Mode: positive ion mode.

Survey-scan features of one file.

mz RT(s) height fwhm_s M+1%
186.973 6 8.8e1 8 -
114.962 14 3.5e1 15 -
144.963 14 2.1e1 14 -
139.989 22 4.0e1 18 -
117.962 27 3.3e1 19 -
297.087 27 2.4e1 10 -
139.988 31 4.2e1 17 -
114.960 31 2.8e1 13 -
182.965 36 2.6e1 11 -
117.959 36 2.3e1 10 -
186.971 37 9.4e1 8 -
158.964 37 6.3e1 7 -
115.965 38 4.5e1 10 -
100.509 39 3.4e1 7 -
182.962 43 3.0e2 4 -
125.987 43 2.5e2 5 -
442.878 43 2.3e2 4 -
112.007 43 2.2e2 5 -
111.012 43 2.1e2 5 -
146.165 43 2.0e2 6 -
556.860 43 1.4e2 4 -
344.874 43 9.7e1 5 -
128.022 43 9.5e1 4 -
225.987 43 8.9e1 4 -
151.037 43 6.3e1 4 -
670.838 43 6.2e1 6 -
399.906 43 5.9e1 4 -
110.004 44 6.8e2 5 -
198.938 44 5.5e2 5 -
214.917 44 3.9e2 5 -
458.856 44 2.4e2 4 -
328.898 44 1.9e2 4 -
312.921 44 1.3e2 4 33
444.875 44 1.0e2 4 -
131.129 45 2.9e2 6 -
114.102 45 1.6e2 5 -
185.033 50 7.2e2 3 -
296.067 50 1.7e2 3 -
174.897 50 1.3e2 4 -
104.105 51 3.2e2 4 -
381.082 51 5.1e1 5 -
127.040 52 4.5e1 8 -
234.016 55 1.5e3 6 -
312.131 55 7.6e2 3 -
342.133 55 7.3e2 4 -
236.019 55 2.7e2 5 -
117.072 55 2.3e2 3 -
235.025 55 1.7e2 6 -
198.062 55 1.6e2 4 -
197.066 56 1.7e2 5 -
328.122 56 1.1e2 5 -
593.113 56 3.6e1 5 -
381.076 57 1.4e3 4 -
576.136 57 7.5e2 5 -
147.076 57 4.5e2 9 -
396.058 57 2.8e2 4 -
476.011 57 2.6e2 3 -
250.014 57 1.1e2 5 -
838.091 57 6.5e1 5 -
594.107 57 3.0e1 4 -
175.118 58 2.4e2 12 -
271.978 58 4.0e1 7 -
493.978 58 2.7e1 5 -
263.016 59 1.8e2 10 -
130.086 59 3.6e1 6 -
277.034 62 4.1e1 13 -
533.064 62 3.7e1 9 -
231.978 67 3.0e1 9 -
195.933 70 2.1e1 15 -
281.051 72 2.4e1 6 -
234.020 74 9.4e1 9 -
141.958 75 2.7e1 21 -
282.999 75 2.6e1 4 -
212.059 77 1.9e2 7 -
118.086 77 1.4e2 5 -
250.015 77 1.4e2 4 -
445.054 77 2.7e1 5 -
212.062 78 8.1e1 7 -
479.962 78 6.8e1 6 -
340.998 79 2.1e1 11 -
141.961 82 3.8e1 9 -
157.976 86 1.3e2 4 -
150.058 86 3.0e1 6 -
179.051 87 8.0e1 6 -
308.090 88 8.6e2 6 -
196.047 90 5.2e2 4 -
493.974 90 4.3e2 6 24
358.098 90 4.3e2 4 -
933.036 90 1.2e2 6 -
396.056 90 1.1e2 4 -
411.011 90 9.3e1 5 -
146.066 90 6.4e1 8 -
970.983 90 6.1e1 4 -
178.037 90 4.8e1 8 -
969.997 90 3.3e1 3 -
718.027 90 2.2e1 6 -
476.011 91 7.2e1 5 -
146.064 91 6.7e1 6 -
491.979 91 4.7e1 8 -
465.980 91 2.7e1 6 -
